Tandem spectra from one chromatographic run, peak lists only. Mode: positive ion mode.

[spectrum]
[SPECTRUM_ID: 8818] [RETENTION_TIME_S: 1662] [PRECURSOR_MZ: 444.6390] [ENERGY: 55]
MZ: 436.7369, ab: 100
MZ: 70.0833, ab: 95
MZ: 251.0298, ab: 92
MZ: 164.8917, ab: 89

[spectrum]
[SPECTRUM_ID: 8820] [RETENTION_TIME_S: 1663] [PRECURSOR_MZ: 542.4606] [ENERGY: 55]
MZ: 318.7118, ab: 100
MZ: 181.1898, ab: 82
MZ: 105.9484, ab: 79
MZ: 151.8507, ab: 78

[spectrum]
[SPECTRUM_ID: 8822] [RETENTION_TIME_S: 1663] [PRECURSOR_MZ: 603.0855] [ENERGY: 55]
MZ: 111.1081, ab: 100
MZ: 104.9920, ab: 97
MZ: 70.0079, ab: 94
MZ: 68.8954, ab: 89
MZ: 60.0452, ab: 86

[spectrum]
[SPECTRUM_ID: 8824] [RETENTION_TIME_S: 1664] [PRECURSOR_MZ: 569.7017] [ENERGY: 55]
MZ: 192.8981, ab: 100
MZ: 558.5373, ab: 99
MZ: 93.9171, ab: 96
MZ: 156.0253, ab: 89
MZ: 107.9670, ab: 80
MZ: 59.0888, ab: 78
MZ: 67.0084, ab: 68

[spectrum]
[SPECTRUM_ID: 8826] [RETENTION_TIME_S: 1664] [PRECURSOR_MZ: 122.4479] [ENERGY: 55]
MZ: 119.4540, ab: 100
MZ: 73.6703, ab: 97
MZ: 110.3057, ab: 90
MZ: 54.8613, ab: 88
MZ: 64.8280, ab: 84
MZ: 58.4769, ab: 83
MZ: 51.8219, ab: 82
MZ: 52.9481, ab: 79

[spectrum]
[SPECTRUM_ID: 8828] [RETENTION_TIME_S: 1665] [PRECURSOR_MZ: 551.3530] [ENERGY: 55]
MZ: 403.6714, ab: 100
MZ: 60.2541, ab: 82
MZ: 54.0444, ab: 80
MZ: 64.3167, ab: 80
MZ: 78.6481, ab: 80
MZ: 120.4475, ab: 77
MZ: 79.2027, ab: 77
MZ: 75.2451, ab: 72

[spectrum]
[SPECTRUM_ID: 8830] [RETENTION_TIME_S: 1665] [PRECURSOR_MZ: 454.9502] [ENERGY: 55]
MZ: 237.2523, ab: 100
MZ: 100.4471, ab: 94
MZ: 111.2813, ab: 91
MZ: 105.5348, ab: 87
MZ: 90.6520, ab: 86
MZ: 73.9973, ab: 83

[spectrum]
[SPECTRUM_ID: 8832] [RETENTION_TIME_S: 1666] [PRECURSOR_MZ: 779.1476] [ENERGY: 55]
MZ: 714.2827, ab: 100
MZ: 578.6573, ab: 94
MZ: 353.6992, ab: 91
MZ: 273.7445, ab: 89
MZ: 273.3029, ab: 86
MZ: 272.0166, ab: 82
MZ: 65.0099, ab: 79

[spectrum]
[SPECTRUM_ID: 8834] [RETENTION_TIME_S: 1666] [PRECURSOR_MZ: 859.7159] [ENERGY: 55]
MZ: 636.9918, ab: 100
MZ: 231.9680, ab: 93
MZ: 148.0697, ab: 90
MZ: 294.1938, ab: 83
MZ: 123.9292, ab: 82

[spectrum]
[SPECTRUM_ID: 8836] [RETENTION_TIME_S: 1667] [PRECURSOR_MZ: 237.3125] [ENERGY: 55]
MZ: 87.8179, ab: 100
MZ: 57.9076, ab: 100
MZ: 61.7453, ab: 83

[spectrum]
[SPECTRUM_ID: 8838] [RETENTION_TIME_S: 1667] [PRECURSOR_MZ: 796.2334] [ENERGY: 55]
MZ: 775.5228, ab: 100
MZ: 268.4946, ab: 93
MZ: 105.1340, ab: 87
MZ: 100.3237, ab: 82
MZ: 71.2307, ab: 82
MZ: 61.3175, ab: 74
MZ: 77.2440, ab: 74
MZ: 87.5142, ab: 72
MZ: 66.7102, ab: 70
MZ: 91.0264, ab: 66

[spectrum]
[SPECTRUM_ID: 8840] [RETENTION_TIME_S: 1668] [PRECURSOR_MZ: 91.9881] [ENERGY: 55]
MZ: 80.9734, ab: 100
MZ: 74.1177, ab: 93
MZ: 64.0962, ab: 91
MZ: 60.2968, ab: 90

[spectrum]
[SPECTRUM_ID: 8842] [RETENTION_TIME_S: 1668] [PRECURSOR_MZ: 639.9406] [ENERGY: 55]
MZ: 612.8441, ab: 100
MZ: 171.2027, ab: 94
MZ: 187.2387, ab: 86
MZ: 157.1987, ab: 76
MZ: 163.1626, ab: 74
MZ: 85.0151, ab: 70
MZ: 51.9808, ab: 61

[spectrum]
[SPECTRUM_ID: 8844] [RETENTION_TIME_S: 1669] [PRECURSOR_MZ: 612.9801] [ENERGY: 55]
MZ: 309.1828, ab: 100
MZ: 326.2955, ab: 84
MZ: 55.6615, ab: 80
MZ: 189.0376, ab: 78
MZ: 57.6227, ab: 72

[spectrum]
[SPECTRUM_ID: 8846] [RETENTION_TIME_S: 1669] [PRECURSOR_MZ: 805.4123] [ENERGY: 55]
MZ: 147.9391, ab: 100
MZ: 759.5667, ab: 94
MZ: 103.1250, ab: 93
MZ: 57.0244, ab: 84
MZ: 73.9543, ab: 82
MZ: 67.9331, ab: 79

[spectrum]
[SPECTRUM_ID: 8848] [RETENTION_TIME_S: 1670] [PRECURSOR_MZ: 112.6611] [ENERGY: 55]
MZ: 66.1507, ab: 100
MZ: 66.6922, ab: 98

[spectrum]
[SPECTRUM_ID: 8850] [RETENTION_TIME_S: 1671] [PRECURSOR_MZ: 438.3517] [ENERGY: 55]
MZ: 110.5397, ab: 100
MZ: 55.4149, ab: 93
MZ: 92.9799, ab: 92
MZ: 83.6500, ab: 85
MZ: 151.4486, ab: 84

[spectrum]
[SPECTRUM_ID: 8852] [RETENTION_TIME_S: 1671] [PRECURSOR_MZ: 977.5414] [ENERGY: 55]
MZ: 578.0208, ab: 100
MZ: 513.0393, ab: 90
MZ: 159.2043, ab: 90
MZ: 598.2418, ab: 87
MZ: 235.0138, ab: 77

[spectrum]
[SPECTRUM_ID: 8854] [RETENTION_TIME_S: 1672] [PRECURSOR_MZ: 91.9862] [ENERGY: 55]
MZ: 74.7540, ab: 100
MZ: 73.9670, ab: 97
MZ: 85.8737, ab: 95
MZ: 70.6031, ab: 94
MZ: 59.1291, ab: 80

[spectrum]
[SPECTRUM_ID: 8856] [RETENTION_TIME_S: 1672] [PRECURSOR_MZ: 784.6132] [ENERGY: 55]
MZ: 562.8163, ab: 100
MZ: 209.7410, ab: 92
MZ: 167.7957, ab: 87
MZ: 177.7014, ab: 78
MZ: 58.8290, ab: 78
MZ: 55.0576, ab: 72
MZ: 65.1345, ab: 71

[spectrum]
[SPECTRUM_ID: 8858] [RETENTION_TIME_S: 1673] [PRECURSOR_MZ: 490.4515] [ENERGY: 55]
MZ: 134.8836, ab: 100
MZ: 125.9528, ab: 100
MZ: 162.9376, ab: 99
MZ: 62.9988, ab: 87

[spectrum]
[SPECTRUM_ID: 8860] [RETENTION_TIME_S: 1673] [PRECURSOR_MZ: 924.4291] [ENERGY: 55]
MZ: 343.6648, ab: 100
MZ: 74.9301, ab: 91
MZ: 202.9286, ab: 87
MZ: 65.0181, ab: 81
MZ: 84.0217, ab: 79

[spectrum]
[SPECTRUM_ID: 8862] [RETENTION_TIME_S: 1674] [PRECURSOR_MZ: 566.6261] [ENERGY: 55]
MZ: 70.9381, ab: 100
MZ: 298.0403, ab: 96
MZ: 192.0937, ab: 95
MZ: 62.0599, ab: 88
MZ: 71.0109, ab: 84
MZ: 70.9935, ab: 78

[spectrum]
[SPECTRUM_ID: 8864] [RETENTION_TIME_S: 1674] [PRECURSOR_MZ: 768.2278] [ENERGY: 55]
MZ: 588.5598, ab: 100
MZ: 673.2148, ab: 96
MZ: 175.2145, ab: 95
MZ: 262.2205, ab: 94
MZ: 474.2700, ab: 92

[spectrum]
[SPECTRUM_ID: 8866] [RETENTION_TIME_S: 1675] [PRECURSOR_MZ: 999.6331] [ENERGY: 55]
MZ: 594.1843, ab: 100
MZ: 560.4422, ab: 99
MZ: 662.2629, ab: 96
MZ: 154.9943, ab: 95
MZ: 198.9302, ab: 88
MZ: 91.1268, ab: 83

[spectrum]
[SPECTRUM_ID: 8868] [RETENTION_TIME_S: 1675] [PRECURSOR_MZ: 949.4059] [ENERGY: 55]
MZ: 605.5931, ab: 100
MZ: 353.9021, ab: 89
MZ: 357.4004, ab: 80
MZ: 128.0407, ab: 76
MZ: 245.2533, ab: 75

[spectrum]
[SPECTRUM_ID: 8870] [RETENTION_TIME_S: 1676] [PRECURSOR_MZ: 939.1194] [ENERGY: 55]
MZ: 235.3603, ab: 100
MZ: 888.7142, ab: 99
MZ: 171.7565, ab: 94
MZ: 158.3210, ab: 90
MZ: 250.3557, ab: 89
MZ: 66.1413, ab: 78

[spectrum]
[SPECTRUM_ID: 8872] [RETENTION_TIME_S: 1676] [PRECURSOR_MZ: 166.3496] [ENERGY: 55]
MZ: 116.5287, ab: 100
MZ: 133.4399, ab: 89
MZ: 120.2983, ab: 87
MZ: 60.0179, ab: 85
MZ: 56.0538, ab: 77
MZ: 56.0385, ab: 77

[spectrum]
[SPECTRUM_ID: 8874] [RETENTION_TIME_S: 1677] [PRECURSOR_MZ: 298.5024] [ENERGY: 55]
MZ: 203.6071, ab: 100
MZ: 131.1383, ab: 99
MZ: 176.1763, ab: 93
MZ: 70.9657, ab: 87
MZ: 55.4073, ab: 84
MZ: 57.2349, ab: 78
MZ: 51.4309, ab: 65

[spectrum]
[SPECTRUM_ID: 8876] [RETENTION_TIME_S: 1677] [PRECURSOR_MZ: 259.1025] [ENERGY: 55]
MZ: 115.9044, ab: 100
MZ: 233.3707, ab: 99
MZ: 171.3452, ab: 93
MZ: 236.5110, ab: 93
MZ: 169.5954, ab: 83
MZ: 91.0733, ab: 83
MZ: 137.9843, ab: 79
MZ: 92.7625, ab: 79
MZ: 96.6429, ab: 77
MZ: 121.8039, ab: 75

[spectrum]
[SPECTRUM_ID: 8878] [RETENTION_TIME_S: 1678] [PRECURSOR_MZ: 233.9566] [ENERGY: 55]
MZ: 128.9830, ab: 100
MZ: 84.5018, ab: 99
MZ: 217.3617, ab: 98
MZ: 172.2254, ab: 95
MZ: 127.2701, ab: 94
MZ: 76.4401, ab: 91
MZ: 98.5642, ab: 90
MZ: 72.6668, ab: 89
MZ: 51.6173, ab: 80
MZ: 54.2951, ab: 78

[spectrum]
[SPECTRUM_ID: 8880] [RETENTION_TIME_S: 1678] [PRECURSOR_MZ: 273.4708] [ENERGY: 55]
MZ: 247.0180, ab: 100
MZ: 80.1079, ab: 96
MZ: 94.0176, ab: 89
MZ: 216.0155, ab: 84
MZ: 54.9945, ab: 79

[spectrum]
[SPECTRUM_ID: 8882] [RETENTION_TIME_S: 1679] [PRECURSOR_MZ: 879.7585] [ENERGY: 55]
MZ: 480.0893, ab: 100
MZ: 162.9869, ab: 80
MZ: 286.9319, ab: 80
MZ: 78.9293, ab: 72
MZ: 82.0679, ab: 71
MZ: 69.0996, ab: 70
MZ: 65.0106, ab: 63

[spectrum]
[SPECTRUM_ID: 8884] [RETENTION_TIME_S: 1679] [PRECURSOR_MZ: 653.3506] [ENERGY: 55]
MZ: 346.8589, ab: 100
MZ: 119.0870, ab: 95
MZ: 134.8752, ab: 85
MZ: 285.8277, ab: 85
MZ: 100.9867, ab: 84

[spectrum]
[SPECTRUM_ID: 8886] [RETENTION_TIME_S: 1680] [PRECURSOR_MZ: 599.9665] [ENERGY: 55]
MZ: 455.0028, ab: 100
MZ: 160.9904, ab: 76
MZ: 204.9229, ab: 73
MZ: 139.0635, ab: 70
MZ: 55.8933, ab: 61
MZ: 50.9136, ab: 58

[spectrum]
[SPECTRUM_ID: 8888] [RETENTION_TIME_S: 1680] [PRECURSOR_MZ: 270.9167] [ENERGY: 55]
MZ: 150.5078, ab: 100
MZ: 210.2038, ab: 85
MZ: 267.4492, ab: 80
MZ: 93.0369, ab: 78
MZ: 87.7119, ab: 75
MZ: 56.8685, ab: 73

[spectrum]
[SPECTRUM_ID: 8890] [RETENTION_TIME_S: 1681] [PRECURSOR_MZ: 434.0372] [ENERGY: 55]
MZ: 331.5845, ab: 100
MZ: 157.2995, ab: 96
MZ: 252.4853, ab: 86
MZ: 192.5192, ab: 86
MZ: 218.6810, ab: 81
MZ: 51.0050, ab: 73
MZ: 54.4365, ab: 63

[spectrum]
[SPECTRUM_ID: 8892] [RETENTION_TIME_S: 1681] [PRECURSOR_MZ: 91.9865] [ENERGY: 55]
MZ: 64.0520, ab: 100
MZ: 84.7247, ab: 89
MZ: 79.6568, ab: 87
MZ: 60.2380, ab: 80
MZ: 60.7591, ab: 77
MZ: 56.9044, ab: 77
MZ: 50.5575, ab: 77
MZ: 63.4681, ab: 74
MZ: 59.9982, ab: 74

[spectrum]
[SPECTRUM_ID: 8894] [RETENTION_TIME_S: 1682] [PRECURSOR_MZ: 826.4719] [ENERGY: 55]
MZ: 318.9014, ab: 100
MZ: 319.2648, ab: 96
MZ: 566.0838, ab: 87
MZ: 191.2085, ab: 81
MZ: 390.1631, ab: 80

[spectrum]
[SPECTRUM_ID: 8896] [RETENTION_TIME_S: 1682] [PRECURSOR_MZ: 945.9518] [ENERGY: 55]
MZ: 851.6326, ab: 100
MZ: 206.9948, ab: 98
MZ: 834.7356, ab: 90
MZ: 253.9704, ab: 88
MZ: 234.2852, ab: 86
MZ: 284.7260, ab: 79
MZ: 150.9955, ab: 76

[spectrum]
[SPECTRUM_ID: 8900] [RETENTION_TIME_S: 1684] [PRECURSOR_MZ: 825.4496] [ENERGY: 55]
MZ: 769.2609, ab: 100
MZ: 462.6458, ab: 74
MZ: 206.7126, ab: 70
MZ: 296.0250, ab: 68
MZ: 87.2177, ab: 67

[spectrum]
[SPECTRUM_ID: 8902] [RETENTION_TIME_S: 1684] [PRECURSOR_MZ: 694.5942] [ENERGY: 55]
MZ: 137.0678, ab: 100
MZ: 190.9346, ab: 99
MZ: 170.9464, ab: 96
MZ: 77.0769, ab: 96

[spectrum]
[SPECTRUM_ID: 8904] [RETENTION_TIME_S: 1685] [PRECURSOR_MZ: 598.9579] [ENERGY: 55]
MZ: 201.0168, ab: 100
MZ: 240.3383, ab: 93
MZ: 335.4671, ab: 92
MZ: 91.3461, ab: 92
MZ: 145.0010, ab: 92
MZ: 184.9775, ab: 89
MZ: 64.5747, ab: 84
MZ: 69.7040, ab: 80
MZ: 52.3255, ab: 79
MZ: 63.7274, ab: 79

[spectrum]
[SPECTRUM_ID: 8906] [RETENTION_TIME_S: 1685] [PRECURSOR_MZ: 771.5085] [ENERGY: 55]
MZ: 584.1208, ab: 100
MZ: 167.8822, ab: 88
MZ: 403.6915, ab: 86
MZ: 421.9362, ab: 78
MZ: 329.7264, ab: 76

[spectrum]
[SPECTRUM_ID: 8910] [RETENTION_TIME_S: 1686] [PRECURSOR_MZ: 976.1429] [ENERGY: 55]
MZ: 947.7704, ab: 100
MZ: 583.5037, ab: 95
MZ: 317.1283, ab: 90
MZ: 465.6986, ab: 88
MZ: 72.9673, ab: 72

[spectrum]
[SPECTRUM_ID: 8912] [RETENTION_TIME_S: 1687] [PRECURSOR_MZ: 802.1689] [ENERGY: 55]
MZ: 173.1001, ab: 100
MZ: 618.2701, ab: 96
MZ: 490.0245, ab: 88
MZ: 153.8888, ab: 77
MZ: 90.8643, ab: 71

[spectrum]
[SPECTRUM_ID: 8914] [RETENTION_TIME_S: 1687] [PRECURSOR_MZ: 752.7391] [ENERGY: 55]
MZ: 226.6125, ab: 100
MZ: 433.8016, ab: 94
MZ: 332.2903, ab: 88
MZ: 135.4563, ab: 82
MZ: 186.3517, ab: 78
MZ: 196.7921, ab: 71
MZ: 61.4948, ab: 65

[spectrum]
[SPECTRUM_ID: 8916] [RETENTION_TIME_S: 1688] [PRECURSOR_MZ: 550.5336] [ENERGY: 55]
MZ: 476.3182, ab: 100
MZ: 194.9947, ab: 96
MZ: 453.4944, ab: 89
MZ: 333.1483, ab: 87
MZ: 294.6919, ab: 85
MZ: 398.0829, ab: 84
MZ: 431.2215, ab: 83
MZ: 98.9756, ab: 78

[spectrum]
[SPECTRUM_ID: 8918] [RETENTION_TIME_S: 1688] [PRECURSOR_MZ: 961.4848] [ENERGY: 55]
MZ: 97.8923, ab: 100
MZ: 636.2980, ab: 93
MZ: 763.5419, ab: 92
MZ: 719.9679, ab: 78

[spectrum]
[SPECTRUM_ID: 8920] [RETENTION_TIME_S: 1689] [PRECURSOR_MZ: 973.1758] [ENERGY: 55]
MZ: 672.0013, ab: 100
MZ: 780.1686, ab: 96
MZ: 210.1425, ab: 90
MZ: 361.1449, ab: 89
MZ: 139.0577, ab: 81
MZ: 258.9232, ab: 77
MZ: 75.9638, ab: 77

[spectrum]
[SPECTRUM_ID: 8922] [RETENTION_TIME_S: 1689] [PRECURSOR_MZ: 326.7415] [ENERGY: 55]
MZ: 233.2379, ab: 100
MZ: 144.8042, ab: 97
MZ: 60.4506, ab: 91
MZ: 116.1652, ab: 90
MZ: 126.8048, ab: 87
MZ: 267.1013, ab: 85
MZ: 203.6188, ab: 84
MZ: 94.4140, ab: 83
MZ: 280.6830, ab: 83
MZ: 77.5305, ab: 81
MZ: 86.1444, ab: 73

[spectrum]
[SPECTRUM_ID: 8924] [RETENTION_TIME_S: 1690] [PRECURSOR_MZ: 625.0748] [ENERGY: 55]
MZ: 401.9771, ab: 100
MZ: 475.1719, ab: 99
MZ: 123.0233, ab: 98
MZ: 91.1252, ab: 92
MZ: 67.0583, ab: 91
MZ: 171.9575, ab: 90
MZ: 67.9717, ab: 88

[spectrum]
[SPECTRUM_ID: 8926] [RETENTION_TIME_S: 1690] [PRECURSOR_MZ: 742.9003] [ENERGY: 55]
MZ: 125.1505, ab: 100
MZ: 194.0894, ab: 92
MZ: 199.2312, ab: 90
MZ: 56.0374, ab: 85

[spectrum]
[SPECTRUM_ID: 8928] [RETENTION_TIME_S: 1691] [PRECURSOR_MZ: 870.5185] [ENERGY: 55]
MZ: 159.9531, ab: 100
MZ: 786.2827, ab: 91
MZ: 349.2274, ab: 73
MZ: 846.7164, ab: 72
MZ: 333.2935, ab: 71

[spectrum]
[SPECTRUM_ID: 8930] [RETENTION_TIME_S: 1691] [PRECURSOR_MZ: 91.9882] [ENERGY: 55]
MZ: 70.4225, ab: 100
MZ: 72.6360, ab: 94
MZ: 57.4573, ab: 84
MZ: 58.8683, ab: 83
MZ: 50.0667, ab: 73
MZ: 54.5624, ab: 68
MZ: 53.7396, ab: 66

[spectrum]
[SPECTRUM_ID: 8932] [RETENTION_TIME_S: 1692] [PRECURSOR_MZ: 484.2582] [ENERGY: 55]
MZ: 150.8535, ab: 100
MZ: 401.6836, ab: 98
MZ: 112.4366, ab: 95
MZ: 66.2706, ab: 85
MZ: 146.4829, ab: 85
MZ: 293.7285, ab: 78
MZ: 67.6230, ab: 77
MZ: 148.2250, ab: 77
MZ: 145.5072, ab: 76
MZ: 78.5797, ab: 76
MZ: 117.4250, ab: 71
MZ: 54.1589, ab: 70
MZ: 56.1191, ab: 60

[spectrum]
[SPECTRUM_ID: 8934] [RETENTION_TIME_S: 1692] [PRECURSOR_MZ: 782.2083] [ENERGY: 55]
MZ: 596.2043, ab: 100
MZ: 494.3485, ab: 88
MZ: 355.4329, ab: 85
MZ: 161.0702, ab: 78
MZ: 169.1295, ab: 73
MZ: 84.9477, ab: 71

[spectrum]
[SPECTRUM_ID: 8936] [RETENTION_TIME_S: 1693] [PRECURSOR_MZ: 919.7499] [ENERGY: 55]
MZ: 177.2773, ab: 100
MZ: 237.9008, ab: 98
MZ: 75.4913, ab: 92
MZ: 65.0172, ab: 89
MZ: 72.0915, ab: 86

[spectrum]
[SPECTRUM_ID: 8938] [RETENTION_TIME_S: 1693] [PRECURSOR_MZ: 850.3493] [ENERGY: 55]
MZ: 121.5027, ab: 100
MZ: 485.4264, ab: 89
MZ: 185.5085, ab: 87
MZ: 174.0599, ab: 86
MZ: 428.7844, ab: 86
MZ: 116.3995, ab: 85

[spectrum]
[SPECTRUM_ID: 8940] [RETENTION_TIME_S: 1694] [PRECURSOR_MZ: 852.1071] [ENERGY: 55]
MZ: 279.9073, ab: 100
MZ: 424.5150, ab: 100
MZ: 164.9386, ab: 96
MZ: 116.0428, ab: 93
MZ: 62.0606, ab: 93
MZ: 135.9321, ab: 85

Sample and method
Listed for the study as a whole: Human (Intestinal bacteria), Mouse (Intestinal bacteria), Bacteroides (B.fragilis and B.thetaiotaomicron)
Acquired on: Thermo Q-Exactive HF
Run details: method: Fmoc-derivatization-LC-HRMS; treatment: 13C-labelled inulin tracer; material: microbial cells; time: 24 h; sample source: Human feces
Study: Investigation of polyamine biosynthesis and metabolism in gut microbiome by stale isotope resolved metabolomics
